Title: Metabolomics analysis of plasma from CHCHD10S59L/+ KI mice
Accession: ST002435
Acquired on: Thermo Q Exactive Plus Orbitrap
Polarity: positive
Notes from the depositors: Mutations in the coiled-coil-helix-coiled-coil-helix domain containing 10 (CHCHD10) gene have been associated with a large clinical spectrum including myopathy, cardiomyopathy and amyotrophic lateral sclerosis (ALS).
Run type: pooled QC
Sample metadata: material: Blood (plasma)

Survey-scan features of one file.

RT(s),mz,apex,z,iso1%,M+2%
87,124.087,5.0e5,-,-,-
87,383.266,4.1e5,-,-,-
88,803.301,2.2e6,1,67,14
88,131.050,1.3e6,-,-,-
88,409.190,1.1e6,1,32,28
88,125.060,6.4e5,-,-,-
88,252.079,4.5e5,-,-,-
88,60.045,9.5e5,-,-,-
88,519.490,7.8e5,-,-,-
88,775.305,6.0e5,-,-,-
88,192.048,5.8e5,-,-,-
88,86.097,5.1e5,-,-,-
88,155.082,4.1e5,-,-,-
88,614.183,1.7e6,1,41,-
88,351.227,5.1e5,-,-,-
89,233.186,1.1e6,-,-,-
89,379.179,4.2e5,-,-,-
89,142.087,9.7e5,-,-,-
89,177.047,8.3e5,-,-,-
89,205.042,2.4e6,1,17,41
89,158.154,5.2e5,-,-,-
89,204.058,4.2e5,-,-,-
90,363.227,1.3e6,-,-,-
90,233.093,4.8e5,-,-,-
90,795.238,2.0e6,1,52,16
90,265.165,8.6e5,-,-,-
90,632.173,4.5e5,-,-,-
90,162.055,4.3e5,-,-,-
91,174.113,2.1e6,1,12,-
91,490.819,5.8e5,-,-,-
91,297.145,5.9e5,-,-,-
91,144.983,4.8e5,-,-,-
91,181.069,1.2e6,-,-,-
91,209.093,5.9e5,-,-,-
92,194.082,2.2e6,1,13,-
92,76.040,9.0e5,-,-,-
92,130.066,5.4e5,-,-,-
92,379.215,1.2e6,1,31,37
92,347.125,1.0e6,-,-,-
92,72.045,9.7e5,-,-,-
92,383.303,1.0e6,-,-,-
92,289.181,5.3e5,-,-,-
92,186.113,1.5e6,-,-,-
92,97.040,7.9e5,-,-,-
92,237.088,4.6e5,-,-,-
93,208.097,1.0e6,-,-,-
93,166.087,1.3e6,-,-,-
93,281.197,4.6e5,-,-,-
93,255.176,4.4e5,-,-,-
93,121.029,2.9e6,1,8,-
93,301.213,2.1e6,-,-,-
93,120.081,1.7e6,-,-,-
93,196.061,6.5e5,-,-,-
94,470.303,5.7e5,-,-,-
94,251.103,1.4e6,1,16,-
94,128.951,1.5e6,-,-,-
94,207.123,4.7e5,-,-,-
95,169.978,2.0e6,-,-,-
95,113.964,1.4e6,-,-,-
95,246.134,1.2e6,-,-,-
95,172.097,1.0e6,-,-,-
95,154.991,1.0e6,-,-,-
95,130.967,8.3e5,-,-,-
95,139.988,8.1e5,-,-,-
95,195.077,8.1e5,-,-,-
95,275.009,7.9e5,-,-,-
95,171.993,4.9e5,-,-,-
95,223.989,8.9e5,-,-,-
95,238.144,4.8e5,-,-,-
95,186.981,4.8e5,-,-,-
95,221.122,2.5e6,1,9,-
95,160.097,1.8e6,-,-,-
95,233.983,7.8e5,-,-,-
95,202.108,2.3e6,-,-,-
96,181.061,6.2e5,-,-,-
96,125.016,5.9e5,-,-,-
96,248.201,5.8e5,-,-,-
96,357.295,5.7e5,-,-,-
96,261.124,1.1e6,1,21,-
96,260.150,9.2e5,-,-,-
96,226.081,6.8e5,-,-,-
96,232.155,4.4e5,-,-,-
96,202.163,4.3e5,-,-,-
96,259.170,6.2e5,-,-,-
97,276.197,9.9e5,-,-,-
97,356.292,2.5e6,-,-,-
97,146.118,1.5e6,-,-,-
97,243.171,4.4e5,-,-,-
97,172.957,4.3e5,-,-,-
97,224.084,2.0e6,-,-,-
97,372.287,1.2e6,1,19,-
97,384.287,1.1e6,-,-,-
97,299.234,9.5e5,-,-,-
97,295.203,7.5e5,-,-,-
97,189.091,7.1e5,-,-,-
97,156.139,5.9e5,-,-,-
97,151.112,4.6e5,-,-,-
97,189.959,4.5e5,-,-,-
97,184.134,2.2e6,-,-,-
97,167.071,1.1e6,-,-,-
